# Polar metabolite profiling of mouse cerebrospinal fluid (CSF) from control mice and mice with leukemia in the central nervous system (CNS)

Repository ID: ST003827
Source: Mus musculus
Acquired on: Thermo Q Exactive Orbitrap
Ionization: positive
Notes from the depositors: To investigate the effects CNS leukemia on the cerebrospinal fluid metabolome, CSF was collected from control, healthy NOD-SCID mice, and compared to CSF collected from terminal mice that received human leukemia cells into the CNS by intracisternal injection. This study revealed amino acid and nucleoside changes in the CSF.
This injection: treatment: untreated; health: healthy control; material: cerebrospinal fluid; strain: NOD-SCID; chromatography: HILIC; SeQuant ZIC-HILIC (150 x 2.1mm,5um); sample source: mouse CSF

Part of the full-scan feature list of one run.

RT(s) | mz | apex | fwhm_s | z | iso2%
376 | 143.081 | 1.2e7 | 17 | - | -
376 | 205.097 | 1.2e7 | 17 | - | -
376 | 262.175 | 1.0e7 | 21 | 1 | -
376 | 138.048 | 7.0e6 | 22 | - | -
376 | 125.071 | 5.2e6 | 75 | 1 | -
376 | 119.081 | 4.5e6 | 11 | - | -
376 | 186.095 | 3.3e6 | 78 | - | -
378 | 275.123 | 6.1e6 | 32 | - | -
381 | 120.065 | 1.0e8 | 24 | 1 | -
381 | 203.102 | 9.9e7 | 29 | 1 | 1
381 | 158.154 | 7.4e6 | 22 | 1 | -
383 | 102.055 | 1.2e8 | 17 | 1 | -
383 | 90.055 | 1.6e7 | 16 | - | -
383 | 143.081 | 1.4e7 | 24 | - | -
383 | 138.076 | 4.4e6 | 36 | - | -
383 | 138.055 | 3.6e6 | 24 | 1 | -
383 | 84.044 | 3.4e6 | 38 | - | -
383 | 72.044 | 2.8e6 | 35 | - | -
386 | 170.081 | 2.9e6 | 22 | 1 | -
389 | 245.160 | 3.2e6 | 25 | 1 | -
394 | 194.102 | 4.7e7 | 17 | 1 | 1
394 | 159.076 | 4.3e7 | 17 | 1 | 1
394 | 176.091 | 3.6e7 | 17 | 1 | -
394 | 141.066 | 3.4e7 | 16 | 1 | -
394 | 74.096 | 2.5e7 | 24 | - | -
394 | 119.081 | 7.5e6 | 32 | - | -
394 | 122.081 | 6.1e6 | 21 | - | -
394 | 123.055 | 3.4e6 | 21 | 1 | -
394 | 146.081 | 3.0e6 | 21 | - | -
395 | 102.055 | 9.8e7 | 13 | - | -
395 | 158.081 | 5.3e6 | 19 | 1 | 58
395 | 161.092 | 4.8e6 | 51 | - | -
402 | 148.097 | 3.6e6 | 19 | 1 | -
402 | 88.076 | 3.5e6 | 16 | - | -
410 | 171.076 | 1.1e7 | 35 | 1 | -
411 | 178.127 | 4.9e6 | 16 | - | -
413 | 178.134 | 7.7e8 | 16 | 1 | -
413 | 179.131 | 7.4e6 | 17 | 1 | -
414 | 203.139 | 5.6e6 | 25 | 1 | -
414 | 178.140 | 4.7e6 | 10 | - | -
416 | 178.142 | 5.4e6 | 17 | - | -
419 | 122.081 | 5.7e6 | 11 | - | -
421 | 202.118 | 5.4e6 | 33 | - | -
424 | 170.129 | 5.1e6 | 11 | 1 | -
426 | 191.102 | 1.1e7 | 45 | 1 | -
426 | 359.228 | 5.5e6 | 13 | 1 | -
426 | 259.176 | 3.1e6 | 19 | 1 | -
427 | 222.097 | 2.2e7 | 24 | 1 | 3
427 | 432.031 | 1.1e7 | 18 | 1 | 8
427 | 221.113 | 7.0e6 | 43 | 1 | -
427 | 244.078 | 3.1e6 | 16 | 1 | -
427 | 165.051 | 3.0e6 | 35 | - | -
427 | 176.118 | 2.7e6 | 14 | 1 | -
429 | 164.091 | 3.7e6 | 13 | - | -
429 | 219.097 | 3.5e6 | 11 | - | -
430 | 74.096 | 3.4e7 | 10 | - | -
430 | 291.154 | 1.0e7 | 8 | 1 | -
430 | 288.155 | 3.6e6 | 8 | - | -
432 | 170.092 | 2.2e7 | 16 | 1 | 3
432 | 257.185 | 5.7e6 | 13 | 1 | -
432 | 362.228 | 5.7e6 | 21 | 1 | -
432 | 220.117 | 3.5e6 | 10 | - | -
434 | 189.087 | 3.4e7 | 6 | 1 | -
434 | 130.050 | 1.7e7 | 6 | 1 | -
434 | 172.060 | 7.9e6 | 10 | 1 | -
434 | 245.076 | 7.9e6 | 11 | 1 | -
434 | 201.087 | 6.1e6 | 11 | 1 | -
434 | 127.050 | 5.4e6 | 10 | - | -
434 | 317.086 | 4.8e6 | 8 | 1 | -
434 | 273.071 | 4.0e6 | 10 | 1 | 10
434 | 227.066 | 3.3e6 | 10 | 1 | -
434 | 218.113 | 3.3e6 | 8 | - | -
434 | 84.044 | 3.2e6 | 19 | - | -
434 | 192.050 | 3.2e6 | 6 | - | -
434 | 190.107 | 3.1e6 | 10 | - | -
434 | 358.123 | 2.8e6 | 8 | - | -
434 | 230.065 | 2.8e6 | 10 | - | -
435 | 122.081 | 1.2e8 | 6 | - | -
435 | 120.065 | 9.6e7 | 16 | 1 | 1
435 | 157.061 | 7.2e7 | 6 | 1 | -
435 | 139.050 | 6.0e7 | 6 | 1 | -
435 | 118.086 | 1.6e7 | 21 | 1 | -
435 | 275.087 | 1.5e7 | 13 | 1 | -
435 | 124.100 | 1.2e7 | 14 | - | -
435 | 257.076 | 9.9e6 | 10 | 1 | -
435 | 154.050 | 4.9e6 | 10 | - | -
435 | 276.071 | 4.5e6 | 10 | 1 | -
435 | 213.087 | 3.9e6 | 21 | - | -
435 | 315.070 | 3.8e6 | 10 | - | -
435 | 260.076 | 3.3e6 | 8 | - | -
435 | 272.076 | 3.2e6 | 11 | 1 | 11
435 | 214.071 | 3.1e6 | 10 | - | -
435 | 121.039 | 3.0e6 | 6 | - | -
435 | 215.102 | 2.7e6 | 16 | - | -
437 | 102.055 | 1.7e7 | 8 | - | -
437 | 217.081 | 4.8e6 | 11 | - | -
437 | 224.112 | 2.7e6 | 25 | - | -
440 | 116.070 | 1.8e7 | 19 | 1 | -
440 | 122.076 | 3.1e6 | 6 | - | -
441 | 173.055 | 3.0e6 | 21 | - | -
443 | 229.081 | 3.9e6 | 19 | 1 | -
445 | 122.081 | 7.7e8 | 14 | 1 | 1
445 | 104.070 | 3.6e7 | 14 | 1 | -
445 | 123.084 | 3.3e7 | 14 | 1 | -
445 | 194.102 | 7.5e6 | 14 | 1 | -
445 | 241.154 | 2.7e6 | 25 | 1 | -
446 | 171.112 | 4.9e6 | 165 | - | -
446 | 122.077 | 4.7e6 | 13 | - | -
446 | 251.140 | 3.7e6 | 10 | - | -
448 | 74.096 | 3.5e7 | 21 | - | -
448 | 188.139 | 7.3e6 | 16 | 1 | -
449 | 247.092 | 1.4e7 | 17 | 1 | -
449 | 202.071 | 5.1e6 | 59 | - | -
449 | 233.113 | 4.1e6 | 33 | 1 | -
449 | 189.123 | 4.0e6 | 16 | - | -
449 | 151.086 | 3.1e6 | 22 | 1 | -
454 | 184.060 | 4.6e7 | 21 | 1 | 1
454 | 256.092 | 1.4e7 | 21 | 1 | -
454 | 192.086 | 5.6e6 | 41 | 1 | -
454 | 88.076 | 4.3e6 | 10 | - | -
454 | 115.039 | 3.2e6 | 22 | - | -
456 | 263.075 | 4.6e7 | 24 | 1 | 2
456 | 194.128 | 1.8e7 | 30 | 1 | -
456 | 192.108 | 1.6e7 | 14 | - | -
456 | 245.065 | 1.5e7 | 22 | 1 | -
456 | 182.081 | 1.2e7 | 16 | 1 | -
456 | 174.085 | 3.2e6 | 14 | - | -
456 | 145.099 | 3.2e6 | 14 | - | -
456 | 136.075 | 3.1e6 | 14 | 1 | -
456 | 165.054 | 3.1e6 | 16 | 1 | -
457 | 229.154 | 3.5e6 | 21 | 1 | -
459 | 122.084 | 5.9e6 | 11 | - | -
461 | 146.081 | 4.2e6 | 17 | 1 | -
462 | 106.086 | 9.1e7 | 14 | 1 | -
462 | 189.087 | 6.2e7 | 18 | 1 | 1
462 | 74.096 | 4.3e7 | 57 | - | -
462 | 171.076 | 1.1e7 | 18 | 1 | -
462 | 88.076 | 5.7e6 | 18 | - | -
464 | 217.081 | 7.0e6 | 30 | - | -
464 | 153.066 | 3.4e6 | 18 | 1 | -
465 | 308.133 | 9.6e6 | 27 | 1 | 3
467 | 161.092 | 5.5e6 | 16 | 1 | -
472 | 162.112 | 1.4e8 | 17 | 1 | -
473 | 187.071 | 1.5e7 | 29 | 1 | -
473 | 201.087 | 8.8e6 | 27 | 1 | -
473 | 278.086 | 4.5e6 | 25 | 1 | -
473 | 146.117 | 3.5e6 | 17 | - | -
475 | 104.107 | 3.6e7 | 6 | - | -
475 | 219.097 | 2.2e7 | 22 | 1 | -
481 | 191.139 | 6.4e6 | 22 | 1 | -
481 | 434.249 | 5.5e6 | 11 | 1 | -
484 | 263.159 | 1.3e7 | 16 | 1 | -
484 | 175.107 | 9.9e6 | 22 | 1 | -
484 | 243.097 | 3.3e6 | 19 | 1 | -
484 | 320.181 | 2.9e6 | 16 | 1 | -
486 | 274.103 | 8.1e6 | 27 | 1 | -
486 | 252.107 | 3.4e6 | 86 | - | -
491 | 104.107 | 3.3e8 | 17 | 1 | -
491 | 105.110 | 1.8e7 | 17 | 1 | -
491 | 181.097 | 8.1e6 | 25 | 1 | -
491 | 156.029 | 3.9e6 | 33 | - | -
491 | 196.144 | 3.2e6 | 32 | 1 | -
492 | 229.081 | 5.0e6 | 13 | 1 | -
492 | 236.076 | 4.9e6 | 29 | 1 | -
497 | 249.107 | 5.7e7 | 13 | 1 | 1
497 | 150.076 | 8.0e6 | 38 | 1 | -
497 | 261.107 | 3.7e6 | 16 | 1 | -
497 | 301.102 | 2.8e6 | 22 | - | -
499 | 365.173 | 4.2e6 | 13 | 1 | -
499 | 256.044 | 4.1e6 | 27 | 1 | -
500 | 279.118 | 1.3e7 | 11 | 1 | -
500 | 166.053 | 8.3e6 | 14 | 1 | -
500 | 172.067 | 3.7e6 | 16 | - | -
500 | 287.183 | 3.5e6 | 17 | 2 | -
503 | 284.133 | 1.1e8 | 19 | 1 | 2
505 | 102.055 | 1.7e7 | 29 | - | -
505 | 266.123 | 1.0e7 | 19 | 1 | -
505 | 360.212 | 9.5e6 | 16 | 1 | -
505 | 166.107 | 6.1e6 | 30 | - | -
505 | 83.060 | 5.9e6 | 307 | - | -
505 | 90.091 | 5.6e6 | 19 | - | -
507 | 225.048 | 5.5e6 | 11 | 1 | -
510 | 203.066 | 3.2e8 | 16 | 1 | 1
510 | 185.055 | 1.1e8 | 16 | 1 | 1
510 | 167.045 | 4.4e7 | 16 | 1 | -
510 | 276.143 | 5.9e6 | 13 | 1 | -
510 | 121.039 | 4.4e6 | 16 | - | -
510 | 139.050 | 4.4e6 | 17 | - | -
511 | 214.071 | 3.2e7 | 11 | 1 | -
511 | 137.034 | 2.7e7 | 16 | 1 | -
511 | 155.045 | 1.5e7 | 16 | 1 | -
511 | 187.071 | 9.2e6 | 11 | 1 | -
511 | 259.092 | 3.4e6 | 16 | - | -
515 | 217.081 | 1.1e8 | 10 | 1 | 1
515 | 236.076 | 1.1e7 | 14 | 1 | -
515 | 178.071 | 9.1e6 | 19 | 1 | -
515 | 293.097 | 8.7e6 | 38 | - | -
515 | 234.097 | 6.5e6 | 44 | - | -
515 | 232.081 | 5.9e6 | 51 | 1 | -
515 | 257.076 | 5.4e6 | 25 | - | -
